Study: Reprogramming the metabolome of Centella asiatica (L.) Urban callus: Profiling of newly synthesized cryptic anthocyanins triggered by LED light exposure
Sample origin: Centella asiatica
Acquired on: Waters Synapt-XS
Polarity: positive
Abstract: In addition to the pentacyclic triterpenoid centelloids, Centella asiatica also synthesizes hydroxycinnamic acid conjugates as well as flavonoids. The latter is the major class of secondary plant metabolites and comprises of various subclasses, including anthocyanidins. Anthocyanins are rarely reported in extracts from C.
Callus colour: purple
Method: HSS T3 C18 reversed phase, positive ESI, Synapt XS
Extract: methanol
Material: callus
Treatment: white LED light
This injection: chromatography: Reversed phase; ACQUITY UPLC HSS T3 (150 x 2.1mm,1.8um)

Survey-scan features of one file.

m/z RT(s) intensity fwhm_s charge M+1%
235.186 926 1.1e3 2 - -
235.189 926 9.3e2 2 1 17
165.126 928 8.4e2 61 - -
359.268 930 1.1e3 26 - -
295.250 930 1.1e4 2 1 19
317.232 930 4.9e3 1 1 17
277.237 930 3.8e3 2 1 21
358.264 930 1.2e3 2 - -
496.377 933 3.8e3 4 1 30
518.361 933 8.4e2 4 - -
313.262 935 1.1e3 2 - -
313.260 935 8.3e2 3 - -
522.394 937 1.0e3 4 - -
382.323 937 8.6e2 2 - -
633.919 937 9.1e2 3 2 77
399.282 938 2.5e3 2 1 17
611.906 938 1.2e3 2 2 82
421.265 938 4.0e3 2 1 18
589.892 938 1.4e3 2 1 29
470.381 938 1.1e3 2 1 27
590.383 938 8.8e2 2 - -
567.874 938 1.8e3 2 2 65
426.353 938 1.6e3 2 1 25
570.354 938 9.1e2 2 2 74
548.341 939 1.1e3 3 1 24
545.860 939 1.5e3 3 2 59
543.384 939 7.9e2 3 2 82
526.327 939 8.6e2 3 - -
523.846 939 1.3e3 3 2 65
501.834 940 8.3e2 3 2 77
345.272 941 2.1e3 3 1 21
367.255 941 2.0e3 3 1 22
359.268 942 1.1e3 13 - -
342.193 943 7.8e2 3 1 37
279.181 944 1.1e5 2 1 14
205.102 944 7.1e3 2 1 12
149.035 944 3.9e3 3 1 10
301.163 944 2.6e3 2 - -
342.196 944 1.4e3 1 1 20
297.266 945 9.6e2 7 - -
283.284 947 9.0e2 6 - -
201.211 947 7.9e2 3 - -
228.249 949 1.0e3 2 1 15
522.395 949 8.1e2 5 1 28
354.313 951 8.6e2 9 - -
226.177 953 5.5e3 2 1 19
599.550 953 1.0e3 10 - -
166.111 955 9.9e2 24 - -
575.548 956 1.4e3 17 - -
324.314 958 1.2e4 2 1 21
267.289 958 1.1e3 10 - -
267.288 959 1.2e3 6 - -
313.297 959 9.0e2 9 - -
337.299 959 7.8e2 10 1 29
279.115 959 3.8e3 19 - -
502.413 959 1.0e3 2 1 32
458.383 959 9.3e2 3 1 32
187.141 959 8.4e2 21 - -
170.110 959 7.8e2 14 - -
171.163 962 7.8e2 25 - -
184.998 1079 2.9e3 1 - -
226.029 1079 2.7e3 1 - -
359.269 1079 1.2e3 1 - -
247.186 1079 3.8e5 1 1 11
226.968 1079 4.8e3 1 - -
289.201 1079 4.2e3 1 - -
225.154 1079 3.4e3 2 - -
183.138 1079 2.4e3 1 - -
350.141 1079 2.4e3 1 - -
362.953 1079 1.5e3 1 - -
430.947 1079 1.4e3 1 - -
288.166 1079 1.2e3 1 - -
353.245 1079 1.2e3 1 - -
165.127 1079 1.8e4 1 - -
288.214 1079 4.7e3 1 - -
230.158 1079 3.9e3 1 - -
265.197 1079 2.6e3 1 - -
432.202 1079 2.6e3 1 - -
206.155 1079 2.5e3 1 - -
271.186 1079 1.1e3 1 1 30
392.259 1079 9.2e2 1 - -
312.216 1079 8.1e2 2 - -
224.168 1080 7.7e3 1 - -
370.274 1080 5.8e3 1 1 21
166.111 1080 1.1e3 2 - -
276.215 1080 1.1e3 1 1 23
151.046 1080 1.1e3 2 - -
226.030 1080 2.1e3 2 - -
167.025 1081 2.9e3 2 - -
184.999 1081 2.2e3 2 - -
208.055 1081 1.6e3 3 1 18
228.026 1081 9.8e2 2 - -
182.999 1081 1.1e3 2 - -
279.114 1089 1.7e3 20 - -
200.004 1106 8.7e2 29 - -
